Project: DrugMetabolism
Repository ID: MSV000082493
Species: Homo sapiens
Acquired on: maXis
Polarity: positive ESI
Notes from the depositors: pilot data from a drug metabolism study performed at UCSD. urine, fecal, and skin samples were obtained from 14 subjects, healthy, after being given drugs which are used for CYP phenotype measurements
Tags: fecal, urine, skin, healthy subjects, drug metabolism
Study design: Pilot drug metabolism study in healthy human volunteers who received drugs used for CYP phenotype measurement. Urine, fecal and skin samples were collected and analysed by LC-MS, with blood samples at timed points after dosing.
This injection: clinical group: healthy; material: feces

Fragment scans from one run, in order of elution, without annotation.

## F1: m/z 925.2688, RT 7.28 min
223.064/0.18
239.094/0.11
250.951/0.11
281.051/0.19
281.085/0.13
285.007/0.20
286.173/0.09
297.080/0.21
299.060/0.35
315.076/0.09
330.847/0.11
341.020/0.12
345.947/0.08
355.071/1.00
356.064/0.24
357.071/0.24
357.106/0.08
358.068/0.20
359.032/0.27
360.036/0.26
363.025/0.11
371.101/0.89
372.086/0.15
376.096/0.09
429.090/0.37
430.083/0.09
445.119/0.53
446.121/0.16
447.110/0.21
447.285/0.09
447.345/0.11
449.366/0.09
504.119/0.12
505.110/0.09
519.129/0.13
851.523/0.09

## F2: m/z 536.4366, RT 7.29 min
109.092/0.09
123.112/0.07
133.097/0.06
145.111/0.07
162.146/0.06
175.148/0.08
189.162/0.13
197.127/0.11
198.137/0.09
203.186/0.11
239.182/0.08
241.193/0.06
279.212/0.06
282.280/0.19
303.208/0.07
336.807/0.19
363.792/0.09
367.015/0.06
378.325/0.06
379.797/0.06
381.798/0.30
408.783/0.08
424.825/0.06
426.792/0.18
427.793/0.07
444.376/0.73
445.382/0.22
469.803/0.07
471.797/0.36
472.801/0.13
487.813/0.26
489.805/0.95
490.807/0.28
505.822/0.06
507.816/0.15
536.440/1.00

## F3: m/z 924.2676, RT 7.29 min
87.039/0.07
97.090/0.08
167.061/0.10
169.059/0.09
204.884/0.11
221.089/0.08
223.067/0.30
225.045/0.23
233.177/0.08
239.096/0.17
253.059/0.08
269.982/0.11
281.047/0.12
285.066/0.10
287.014/0.13
299.059/0.23
300.066/0.16
355.073/0.66
356.076/0.24
357.074/0.27
359.030/0.37
371.104/1.00
372.100/0.28
373.097/0.25
377.220/0.10
401.973/0.08
428.368/0.09
429.089/0.14
430.094/0.19
431.081/0.22
445.121/0.17
510.806/0.08
519.137/0.14
596.371/0.10
753.543/0.09
875.194/0.10

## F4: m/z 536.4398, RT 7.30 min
111.114/0.06
175.146/0.12
177.163/0.07
209.130/0.11
239.179/0.08
267.214/0.12
281.230/0.07
282.231/0.05
282.281/0.14
290.794/0.07
299.312/0.07
307.238/0.08
316.802/0.07
318.795/0.14
336.804/0.06
346.262/0.06
359.278/0.07
363.790/0.10
381.800/0.19
397.792/0.14
408.791/0.09
426.801/0.12
444.375/0.43
445.381/0.25
469.808/0.07
471.792/0.21
472.787/0.10
487.804/0.20
487.836/0.11
488.802/0.05
489.809/1.00
490.001/0.08
490.808/0.16
505.825/0.06
507.815/0.13
536.442/0.72

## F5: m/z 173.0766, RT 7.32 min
130.055/0.07
151.938/0.19
173.075/1.00

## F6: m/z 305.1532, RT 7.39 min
193.901/0.05
203.880/0.03
211.866/0.05
221.873/0.04
235.893/0.04
244.881/0.04
245.070/0.05
251.896/0.05
252.902/0.10
269.981/0.05
280.874/0.04
280.905/0.09
282.891/0.04
298.919/0.06
300.901/0.03
303.108/0.04
305.157/1.00

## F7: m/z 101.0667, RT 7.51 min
98.002/0.12
101.066/1.00
